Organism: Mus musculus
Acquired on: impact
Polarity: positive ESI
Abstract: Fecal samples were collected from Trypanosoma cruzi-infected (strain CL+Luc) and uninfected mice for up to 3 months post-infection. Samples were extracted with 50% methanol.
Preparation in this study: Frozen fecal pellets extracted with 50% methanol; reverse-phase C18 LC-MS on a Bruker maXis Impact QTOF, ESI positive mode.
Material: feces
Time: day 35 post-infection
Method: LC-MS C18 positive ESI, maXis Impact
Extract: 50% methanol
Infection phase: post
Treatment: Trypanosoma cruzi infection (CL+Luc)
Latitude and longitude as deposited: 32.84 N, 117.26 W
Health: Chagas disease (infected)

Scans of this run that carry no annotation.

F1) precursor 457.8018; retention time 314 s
85.0340 597
95.0900 453
107.0916 385
109.1059 516
121.1067 396
133.1060 355
135.1213 391
144.1051 345
145.1038 388
147.1215 466
149.1012 1000
159.1217 531
173.1380 410
274.1469 681
337.1779 858
355.2647 471
427.1883 655
445.2042 726

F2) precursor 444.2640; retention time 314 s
94.0705 41
120.0855 39
122.0650 193
124.0806 36
138.0960 1000
139.0990 101
140.1115 149
207.1531 176
235.1476 61
251.1788 429
252.1812 76
279.1740 69
400.2257 33

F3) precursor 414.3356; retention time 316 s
81.0755 127
85.0340 1000
95.0895 104
105.0762 101
109.1054 102
119.0910 115
121.1055 120
133.1058 163
135.1221 174
144.1059 183
145.1047 127
147.1214 174
149.1369 112
157.1044 114
159.1212 111
217.1981 100
221.1561 88
397.3073 90

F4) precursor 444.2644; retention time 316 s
122.0646 191
124.0800 79
133.1064 62
138.0954 1000
139.0990 119
140.1118 198
149.1006 178
159.1220 65
199.1524 68
207.1518 160
235.1494 119
251.1776 483
252.1831 83
279.1735 125
314.1412 127
336.1966 60
354.2117 71
442.2290 65

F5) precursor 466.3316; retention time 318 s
85.0340 551
86.0373 30
111.0489 32
123.0489 1000
124.0518 89
137.0645 46
144.1062 128
149.0644 34
163.0796 94
277.2194 231
278.2234 44
305.2144 860
306.2175 230
323.2274 31
337.2273 32
407.2457 201
408.2479 49

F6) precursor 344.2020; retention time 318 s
95.0911 51
111.0309 32
119.0896 38
135.1220 36
139.0260 96
155.1469 141
175.1523 31
222.1893 352
223.1733 65
239.1507 1000
240.1542 146
240.2006 122
258.1560 56
280.1768 44
284.1711 50
298.1876 33

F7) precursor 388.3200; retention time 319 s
119.0912 286
121.1061 281
133.1062 319
135.1207 297
145.1054 460
147.1220 374
149.1373 220
157.1072 264
159.1213 876
173.1373 241
197.1368 401
199.1519 328
213.1681 284
337.2547 233
353.2505 1000
355.2657 897
371.2595 439
373.2791 239

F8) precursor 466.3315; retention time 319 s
85.0343 663
109.1057 64
123.0487 955
124.0535 57
144.1067 142
145.1074 76
147.1207 70
149.0635 53
149.1007 54
161.1366 78
163.0801 66
277.2185 244
305.2146 1000
306.2189 196
337.2293 63
407.2463 170
420.2345 53
447.2433 63

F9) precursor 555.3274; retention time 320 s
85.0344 547
91.0599 171
105.0751 302
119.0905 486
122.0315 320
130.0549 1000
130.0914 231
133.1060 281
144.1061 524
164.0423 303
189.1684 899
190.1694 172
243.1503 182
333.2086 504
334.2132 200
394.2987 168
426.2733 179
430.2256 244

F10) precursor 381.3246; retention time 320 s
135.0854 173
147.0851 116
149.1010 130
151.0797 639
163.0801 539
164.0795 106
165.0951 154
175.1162 104
177.0957 92
247.2098 196
257.1932 155
275.2049 404
276.2070 115
292.2303 398
346.2771 983
347.2802 244
363.3038 1000
364.3075 185

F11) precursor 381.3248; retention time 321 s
72.0866 120
121.1049 105
135.0847 226
147.0853 127
151.0800 630
163.0797 527
163.1526 99
165.0960 120
175.1157 157
177.0955 125
247.2091 171
257.1933 153
275.2037 502
292.2298 311
346.2769 1000
347.2809 205
363.3036 869
364.3074 195

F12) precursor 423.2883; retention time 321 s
107.0912 162
130.0701 1000
133.1059 202
135.1227 266
145.1058 364
147.1216 350
159.1208 271
168.1058 319
180.1067 336
185.1372 170
195.1429 180
323.2395 255
341.2499 696
342.2530 172
351.2338 356
369.2455 201
405.2655 744
406.2675 258

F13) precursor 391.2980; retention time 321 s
105.0756 419
107.0893 255
133.1059 573
135.1201 311
145.1062 492
147.1203 344
159.1214 893
161.1357 321
173.1368 293
197.1357 747
199.1511 289
201.1670 259
211.1516 398
215.1461 397
337.2540 310
353.2486 595
355.2653 1000
371.2615 554

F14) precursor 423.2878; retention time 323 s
93.0751 148
95.0908 102
107.0907 97
130.0698 1000
131.0725 122
133.1069 153
135.1206 187
145.1057 203
147.1204 172
159.1205 140
168.1073 289
173.1364 94
180.1066 331
199.1508 116
323.2377 111
341.2503 335
351.2350 123
405.2676 271

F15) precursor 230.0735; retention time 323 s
95.0922 37
128.0668 607
129.0713 120
131.0892 41
144.0643 52
145.0688 486
155.0587 113
161.0472 821
162.0522 75
168.0846 44
171.0314 162
172.0343 39
189.0409 1000
190.0431 48
191.0397 43
202.0731 68
212.0577 82
215.0433 610

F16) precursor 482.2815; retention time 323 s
114.0967 51
128.0747 98
158.1017 83
160.0791 74
162.1188 132
169.1366 74
169.1739 72
176.1113 208
188.1483 85
241.1570 257
245.1663 53
283.2052 49
289.1949 196
317.1839 175
335.1924 1000
336.1968 177
353.2037 784
354.2050 145

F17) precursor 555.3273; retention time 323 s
85.0337 728
93.0755 323
120.0860 260
122.0312 275
130.0546 1000
130.0918 222
133.1060 422
144.1069 605
163.1530 216
164.0399 216
189.1671 413
201.1665 213
203.1848 279
277.0934 524
333.2104 905
334.2123 300
553.2531 235
553.3175 257

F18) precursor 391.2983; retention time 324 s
107.0907 304
121.1060 244
133.1059 375
135.1213 433
145.1053 423
147.1214 659
157.1055 429
159.1215 638
161.1373 306
175.1162 265
197.1351 311
211.1523 250
335.2414 317
353.2495 1000
354.2544 249
355.2653 790
371.2614 533
389.2702 441

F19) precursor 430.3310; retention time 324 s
85.0341 1000
109.1059 110
121.1051 139
133.1059 95
135.1211 153
144.1064 215
147.1212 121
149.1368 113
159.1212 106
205.1987 110
223.2087 227
251.2037 119
287.2246 622
325.2405 321
353.2372 196
355.2660 127
356.2690 103
413.3071 109

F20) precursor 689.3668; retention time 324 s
126.0269 85
146.0648 96
174.0594 82
187.1494 31
192.0695 144
208.0684 54
209.1359 38
227.1454 84
319.2448 100
320.2482 30
337.2556 400
338.2600 111
352.1581 31
462.2696 1000
463.2731 342
464.2719 83
480.2805 32
653.3260 49

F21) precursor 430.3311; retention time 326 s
85.0343 286
144.1077 72
145.1057 106
147.1218 101
159.1215 91
161.1371 77
213.1671 85
245.1567 67
247.1723 85
287.2252 166
325.2390 76
355.2660 1000
356.2695 372
357.2724 77
373.2753 159
374.2784 70
393.2140 80
411.2227 272

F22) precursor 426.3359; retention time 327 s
133.1055 34
145.1058 46
147.1211 58
159.1216 56
161.1367 47
199.1517 45
213.1679 66
227.1843 42
245.1570 74
247.1716 44
254.2055 35
261.1895 46
337.2552 41
355.2658 1000
356.2694 258
373.2762 121
374.2792 35
411.2214 91

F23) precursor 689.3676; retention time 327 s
126.0264 64
146.0641 90
174.0584 59
192.0692 133
199.1521 36
208.0679 47
209.1355 40
227.1466 89
319.2447 114
337.2552 371
338.2589 98
352.1603 39
355.2652 117
373.2740 40
462.2693 1000
463.2721 293
464.2704 74
653.3251 40

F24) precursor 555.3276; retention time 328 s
85.0337 666
105.0751 131
119.0901 236
122.0317 222
130.0906 682
131.0758 134
133.1070 195
144.1060 517
164.0419 208
183.0688 202
189.1678 349
203.1830 272
243.1505 155
274.1154 273
333.2093 1000
334.2144 189
378.2661 197
394.2986 163

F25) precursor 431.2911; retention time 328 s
85.0346 117
107.0913 79
133.1063 90
145.1063 99
147.1211 112
159.1201 111
161.1373 100
199.1511 78
213.1666 120
227.1822 100
316.1614 99
355.2651 1000
356.2693 468
357.2731 109
393.2133 101
411.2244 355
412.2275 111
429.2327 413

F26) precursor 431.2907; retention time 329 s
85.0346 434
95.0907 212
107.0900 237
121.1068 223
123.1220 237
132.0148 363
135.1222 249
145.1063 310
147.1220 402
159.1228 364
213.1662 244
227.1828 206
273.1155 219
316.1602 835
355.2674 1000
356.2676 240
411.2222 358
429.2401 567

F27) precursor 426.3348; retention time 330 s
107.0903 46
109.1057 68
121.1069 50
145.1059 150
147.1199 114
157.1048 67
159.1217 80
161.1378 99
173.1361 87
185.1358 56
213.1676 89
225.1679 55
227.1847 70
245.1572 108
247.1716 76
355.2653 1000
356.2699 254
373.2769 154

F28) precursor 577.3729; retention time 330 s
505.3365 1000
506.3399 328
507.3419 61

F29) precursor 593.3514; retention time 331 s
124.0804 72
180.1060 1000
181.1092 109
303.1734 614
304.1762 127
343.1679 160
344.1738 101
468.2514 121
469.2534 40

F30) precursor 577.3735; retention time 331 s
505.3364 1000
506.3387 279
507.3434 44
